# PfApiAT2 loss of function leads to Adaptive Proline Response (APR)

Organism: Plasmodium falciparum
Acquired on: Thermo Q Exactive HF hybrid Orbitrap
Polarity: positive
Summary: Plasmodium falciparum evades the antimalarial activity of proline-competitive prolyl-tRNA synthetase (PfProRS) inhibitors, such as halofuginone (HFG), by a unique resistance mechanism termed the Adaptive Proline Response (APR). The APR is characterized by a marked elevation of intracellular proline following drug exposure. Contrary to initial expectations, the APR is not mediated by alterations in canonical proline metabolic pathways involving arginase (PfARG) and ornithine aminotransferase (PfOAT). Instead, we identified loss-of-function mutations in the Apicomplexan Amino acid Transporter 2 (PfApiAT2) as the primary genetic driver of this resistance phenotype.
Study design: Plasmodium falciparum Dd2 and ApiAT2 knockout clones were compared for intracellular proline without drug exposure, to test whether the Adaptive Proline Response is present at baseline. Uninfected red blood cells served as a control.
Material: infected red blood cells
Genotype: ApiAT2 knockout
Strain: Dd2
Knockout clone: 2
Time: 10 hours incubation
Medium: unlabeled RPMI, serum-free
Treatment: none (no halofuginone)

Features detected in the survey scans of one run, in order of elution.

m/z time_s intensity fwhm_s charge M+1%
125.986 620 1.3e6 2 - -
256.850 620 2.7e5 4 - -
240.631 620 2.5e5 4 2 24
220.634 621 2.5e5 5 2 35
384.771 621 7.0e5 4 2 41
355.154 622 1.4e6 7 1 18
102.128 622 1.1e6 2 - -
124.087 622 6.2e5 3 - -
156.077 622 2.8e5 21 - -
214.098 622 3.7e5 28 - -
375.223 622 2.9e5 4 - -
162.112 622 2.4e5 6 - -
479.309 623 4.9e5 6 1 8
214.081 623 3.7e5 18 - -
188.115 623 9.6e5 5 2 20
186.214 624 5.4e5 6 - -
320.078 624 2.3e5 7 - -
156.149 624 4.9e5 6 - -
709.444 624 3.5e5 6 - -
478.974 624 7.4e5 6 1 16
124.087 624 6.7e5 2 - -
479.643 624 2.5e5 5 3 46
399.144 625 2.5e6 7 1 16
118.086 625 2.2e6 3 - -
709.946 625 2.5e5 5 - -
125.986 625 1.3e6 5 - -
187.218 625 2.4e5 2 - -
215.089 626 3.1e5 4 - -
102.128 627 1.2e6 5 - -
175.144 627 1.5e6 5 1 9
118.086 628 2.1e6 3 - -
72.081 628 8.5e5 1 - -
186.213 628 6.6e5 16 - -
124.087 628 6.4e5 1 - -
186.230 628 5.8e5 33 - -
187.218 628 3.1e5 5 - -
252.144 629 7.5e5 3 1 9
239.106 629 5.1e5 1 - -
351.205 629 8.8e5 4 1 17
163.133 630 2.1e6 28 - -
125.986 630 1.5e6 6 - -
102.128 630 1.3e6 2 - -
186.213 630 5.1e5 9 - -
143.997 630 4.6e5 19 - -
107.070 630 4.3e5 159 - -
83.060 630 4.2e5 44 - -
147.076 630 2.6e5 38 - -
236.079 630 1.2e6 6 1 11
154.134 631 1.2e6 5 - -
118.086 631 2.1e6 2 - -
220.105 631 1.1e6 5 1 11
257.172 631 3.6e5 5 - -
72.081 632 7.9e5 1 - -
124.087 632 6.9e5 5 - -
147.168 632 3.9e5 34 - -
118.086 634 1.9e6 2 - -
104.107 634 1.1e6 3 - -
125.986 634 1.4e6 4 - -
131.162 634 6.4e5 44 - -
144.982 634 5.9e5 14 - -
118.087 634 2.0e6 2 - -
384.771 634 1.2e6 4 1 9
493.650 634 9.4e5 6 3 73
124.087 634 6.5e5 2 - -
731.457 634 4.0e5 6 2 58
385.273 635 4.0e5 5 - -
114.111 635 3.6e5 5 - -
186.210 635 2.8e5 6 - -
72.081 636 1.2e6 2 - -
296.065 636 3.4e5 3 - -
112.112 636 9.4e5 2 - -
280.091 637 1.9e6 5 1 9
104.107 637 1.8e6 2 1 7
247.212 637 1.1e6 5 1 15
260.114 637 4.3e5 5 - -
112.112 637 1.4e6 1 - -
214.079 637 4.6e5 69 - -
284.171 638 2.6e5 6 - -
72.081 638 2.7e6 2 - -
102.128 638 1.2e6 21 - -
124.087 638 6.2e5 7 - -
187.218 638 3.1e5 19 - -
233.197 638 3.1e5 3 - -
118.086 639 1.5e6 6 - -
118.065 639 8.4e5 36 - -
215.089 639 3.3e5 12 - -
239.106 640 6.0e5 2 - -
184.073 640 4.7e5 2 - -
216.096 641 2.8e5 8 - -
84.081 641 5.3e5 2 - -
186.214 641 5.3e5 17 - -
168.147 641 1.9e6 9 - -
75.092 641 1.6e6 3 - -
203.223 641 1.5e6 7 - -
230.117 642 4.4e5 8 - -
148.171 642 9.6e5 10 - -
208.087 642 2.6e5 20 - -
204.226 642 2.4e5 7 - -
146.171 642 2.4e6 9 - -
146.174 642 6.0e5 9 - -
147.170 643 1.2e6 2 1 10
146.367 643 3.3e5 10 - -
75.092 643 1.3e6 1 - -
185.116 643 3.6e5 4 - -
73.084 643 4.4e5 7 - -
130.136 644 2.9e5 10 - -
186.214 644 4.6e5 3 - -
160.180 645 9.4e5 9 - -
347.228 645 2.9e5 5 - -
149.023 645 3.9e5 158 - -
125.986 645 1.3e6 10 - -
75.092 646 1.0e6 1 - -
203.186 646 4.0e5 6 - -
214.079 646 3.9e5 11 - -
508.325 647 8.5e5 5 3 78
124.087 647 5.8e5 7 - -
753.469 647 2.9e5 3 2 72
289.158 647 9.2e5 6 - -
620.020 647 2.5e5 3 - -
619.686 648 4.8e5 3 - -
619.018 649 9.4e5 4 3 100
186.212 649 4.7e5 2 - -
289.659 649 3.1e5 5 - -
384.771 650 3.2e5 4 2 48
118.086 651 1.5e6 10 - -
215.089 651 4.0e5 17 - -
214.100 651 4.4e5 51 - -
146.160 652 1.3e6 6 - -
186.214 652 5.8e5 4 - -
186.213 652 5.6e5 9 - -
124.087 652 5.4e5 10 - -
163.133 653 1.9e6 7 - -
148.171 653 4.0e5 9 - -
102.128 655 1.2e6 10 - -
236.168 655 5.1e5 4 - -
118.086 657 1.4e6 3 - -
186.213 657 4.8e5 5 - -
146.159 658 8.6e5 4 - -
322.201 658 1.0e6 5 2 26
104.107 658 2.4e5 1 - -
112.112 658 2.6e6 2 - -
187.218 660 2.8e5 11 - -
72.081 660 2.5e6 2 - -
124.087 660 6.2e5 14 - -
216.096 660 2.7e5 8 - -
293.189 660 8.8e5 5 2 32
118.086 661 1.5e6 5 - -
125.986 661 1.3e6 18 - -
523.001 661 1.0e6 6 3 66
186.230 661 5.8e5 14 - -
775.483 661 3.0e5 4 2 68
112.112 661 2.4e6 3 - -
123.594 661 1.1e6 5 - -
112.112 663 2.4e6 6 - -
114.092 663 4.2e5 25 - -
72.081 667 2.2e6 2 - -
72.081 667 2.2e6 14 - -
112.112 668 2.2e6 19 - -
184.063 668 1.4e6 6 - -
184.057 668 4.3e5 7 - -
185.070 669 7.1e5 2 - -
184.359 669 3.6e5 14 - -
183.791 669 4.0e5 14 - -
205.155 669 4.9e5 7 - -
86.096 670 3.0e5 4 - -
184.058 671 5.7e5 8 - -
245.233 671 4.5e5 6 - -
184.064 671 2.7e6 4 - -
329.230 671 1.2e6 12 - -
125.000 671 7.0e5 10 - -
186.213 671 5.2e5 21 - -
286.036 671 3.6e5 8 - -
185.070 671 1.4e6 13 - -
214.079 671 4.4e5 29 - -
114.092 671 3.3e5 6 - -
212.052 672 4.6e5 5 - -
386.112 672 3.2e5 6 - -
187.218 672 2.7e5 20 - -
86.096 672 3.9e5 7 - -
305.570 672 2.8e5 8 - -
203.046 673 5.6e5 14 - -
484.276 673 1.5e6 6 1 31
550.205 673 1.4e6 7 1 23
268.025 673 3.8e5 15 - -
538.344 673 2.6e5 5 - -
572.186 673 9.6e5 9 - -
369.143 673 3.4e5 7 - -
146.981 674 7.0e5 16 - -
294.579 674 5.8e5 6 - -
797.495 674 2.4e5 6 - -
537.676 674 8.3e5 5 3 77
104.107 675 1.3e6 12 - -
405.094 675 3.7e5 14 - -
538.679 675 2.5e5 3 - -
146.159 675 5.2e5 8 - -
184.082 676 2.4e6 17 - -
222.029 676 1.1e6 18 - -
207.058 676 9.2e5 15 - -
411.102 676 2.5e5 11 - -
297.588 677 2.5e5 1 - -
216.096 677 2.9e5 8 - -
215.089 677 3.5e5 7 - -
214.099 677 3.4e5 4 - -
184.043 677 3.0e5 1 - -
89.060 677 2.5e5 6 - -
262.050 677 2.5e5 15 - -
228.037 678 5.2e5 24 - -
298.187 678 2.8e5 8 - -
77.038 679 2.4e5 5 - -
125.000 679 5.3e5 2 - -
186.214 680 5.9e5 18 - -
184.065 681 1.9e6 8 - -
146.159 681 4.8e5 5 - -
186.213 681 4.9e5 7 - -
125.000 681 3.8e5 8 - -
118.086 683 1.3e6 3 - -
72.081 684 1.8e6 6 - -
129.102 684 1.2e6 6 1 11
146.159 684 4.1e5 4 - -
77.038 684 2.4e5 4 - -
186.230 686 4.7e5 24 - -
146.170 686 4.5e5 15 - -
72.081 686 1.5e6 1 - -
84.960 687 5.4e5 40 - -
163.133 687 2.2e6 34 - -
72.081 687 2.1e6 4 - -
125.986 687 1.3e6 41 - -
211.141 687 3.4e5 6 - -
102.128 687 1.2e6 39 - -
553.020 687 3.2e5 5 - -
84.081 687 2.7e5 2 - -
130.086 688 1.5e6 5 1 9
186.213 688 5.1e5 9 - -
190.156 688 4.9e5 4 - -
146.159 688 4.6e5 6 - -
186.230 688 4.7e5 12 - -
552.351 688 6.5e5 6 1 18
214.080 688 3.9e5 3 - -
84.081 688 2.8e5 3 - -
552.686 689 5.4e5 6 - -
161.165 689 5.2e5 10 - -
112.112 690 1.5e6 4 - -
104.107 690 3.3e5 13 - -
214.647 690 7.7e5 6 - -
215.089 690 3.4e5 19 - -
216.096 690 2.7e5 2 - -
72.081 692 1.7e6 5 - -
118.086 692 1.3e6 7 - -
187.218 692 2.6e5 3 - -
112.112 693 1.5e6 19 - -
118.086 693 1.4e6 2 1 7
186.214 694 5.4e5 8 - -
146.160 694 5.2e5 14 - -
75.100 695 6.0e5 17 - -
187.218 695 2.8e5 5 - -
634.597 695 2.9e5 2 - -
118.086 696 1.4e6 2 - -
186.213 696 5.6e5 12 1 8
146.159 696 5.2e5 11 - -
214.079 696 4.8e5 62 - -
634.347 696 2.3e5 1 2 41
146.173 696 2.5e5 28 - -
72.081 697 1.6e6 2 - -
252.162 698 2.2e6 5 2 24
72.081 699 1.6e6 1 - -
118.086 699 1.4e6 4 - -
186.230 699 5.2e5 4 - -
187.218 699 2.6e5 8 - -
118.065 700 8.9e5 59 - -
186.213 700 4.7e5 5 - -
359.255 700 3.6e5 5 - -
72.081 700 1.4e6 1 - -
229.154 700 3.4e5 5 - -
186.229 701 4.6e5 12 - -
118.086 701 1.4e6 3 - -
180.131 701 7.0e5 6 - -
147.612 701 2.7e5 4 - -
243.157 702 2.4e5 5 - -
146.160 703 3.8e5 5 - -
567.027 703 4.8e5 9 1 26
72.081 703 1.5e6 5 - -
567.695 703 3.4e5 3 - -
186.230 703 5.6e5 18 - -
146.171 703 5.0e5 44 - -
118.086 704 1.3e6 2 - -
489.114 704 7.3e5 6 1 19
567.361 704 5.1e5 7 - -
75.092 704 2.9e5 12 - -
186.213 704 4.8e5 8 - -
146.159 704 3.9e5 4 - -
118.086 706 1.4e6 1 - -
84.960 707 4.6e5 4 - -
77.038 707 2.4e5 13 - -
163.133 708 2.0e6 20 - -
186.213 708 5.4e5 11 - -
118.086 708 1.3e6 4 - -
102.128 708 1.0e6 9 - -
187.218 708 2.8e5 2 - -
187.218 710 2.9e5 7 - -
186.213 712 4.8e5 7 - -
72.081 712 1.4e6 3 - -
163.133 713 1.9e6 4 - -
118.086 713 1.4e6 3 - -
84.960 713 4.4e5 6 - -
112.112 713 1.1e6 5 - -
214.079 714 5.1e5 20 - -
125.986 715 1.1e6 10 1 5
186.213 715 5.6e5 8 - -
146.159 715 4.0e5 8 - -
72.081 716 1.3e6 1 - -
112.112 716 1.3e6 2 - -
125.986 716 1.0e6 3 - -
72.081 717 1.4e6 2 - -
370.252 717 7.4e5 7 - -
102.128 718 1.1e6 3 - -
187.218 718 2.7e5 2 - -
186.214 720 5.5e5 12 - -
125.986 720 1.1e6 2 - -
215.089 720 3.6e5 20 - -
187.218 721 2.7e5 9 - -
118.086 721 1.4e6 2 - -
125.986 721 1.2e6 2 - -
112.112 721 1.2e6 2 - -
186.230 721 6.0e5 6 - -
124.087 721 5.2e5 54 - -
581.702 721 4.5e5 7 3 81
118.065 721 8.1e5 23 - -
141.958 721 6.3e5 105 - -
72.081 722 1.3e6 4 - -
112.051 723 3.2e5 6 - -
112.112 723 1.0e6 2 - -
473.119 724 1.2e6 6 1 16
125.986 724 1.0e6 8 - -
344.065 724 3.8e5 6 - -
72.081 724 1.3e6 3 - -
112.112 724 1.1e6 2 - -
118.086 726 1.4e6 3 - -
214.100 726 5.0e5 78 - -
146.159 726 3.7e5 6 - -
102.128 726 9.9e5 3 - -
112.112 728 1.0e6 7 - -
186.213 728 5.5e5 10 - -
124.087 728 4.2e5 8 - -
130.142 728 3.9e5 59 - -
214.079 729 3.9e5 5 - -
118.086 729 1.2e6 1 - -
146.171 730 4.0e5 17 - -
74.098 731 2.8e5 1 - -
146.159 731 3.5e5 13 - -
203.219 732 2.4e5 71 - -
118.086 732 1.3e6 4 - -
75.100 732 6.1e5 7 - -
186.213 732 5.2e5 11 - -
186.214 733 4.8e5 4 - -
146.160 733 3.1e5 5 - -
112.112 733 9.3e5 2 - -
187.218 733 2.7e5 4 - -
104.107 733 1.5e6 1 - -
116.071 733 2.8e5 40 - -
147.076 733 2.6e5 1 - -
102.128 736 9.7e5 2 - -
596.712 736 4.0e5 5 - -
187.218 736 2.6e5 3 - -
118.087 736 1.2e6 2 - -
125.986 736 1.1e6 8 1 6
596.378 737 3.1e5 8 - -
186.214 737 5.1e5 5 - -
146.160 737 3.2e5 2 - -
72.081 738 1.2e6 8 - -
112.112 739 1.2e6 5 - -
131.118 739 2.5e5 11 - -
124.087 739 4.1e5 4 - -
72.081 740 1.2e6 1 - -
146.171 740 3.1e5 8 - -
187.218 740 2.6e5 5 - -
186.214 740 4.9e5 2 - -
72.081 741 1.2e6 3 - -
125.986 741 9.6e5 4 - -
215.089 741 3.2e5 11 - -
214.079 742 4.9e5 33 - -
118.086 743 1.3e6 5 - -
102.128 743 9.7e5 3 - -
144.982 744 4.5e5 78 - -
146.160 744 3.2e5 1 - -
112.112 745 9.2e5 2 - -
215.089 745 3.3e5 4 - -
186.213 745 5.5e5 8 - -
125.986 746 9.9e5 3 - -
118.065 746 7.2e5 8 - -
72.081 746 1.2e6 1 - -
186.230 746 5.7e5 49 - -
112.112 747 9.2e5 4 - -
186.213 747 5.5e5 11 - -
102.128 747 9.0e5 4 - -
187.218 748 2.4e5 3 - -
125.986 749 1.0e6 3 - -
124.087 749 4.4e5 9 - -
146.160 749 2.8e5 12 - -
118.086 749 1.2e6 3 - -
84.960 749 4.7e5 52 - -
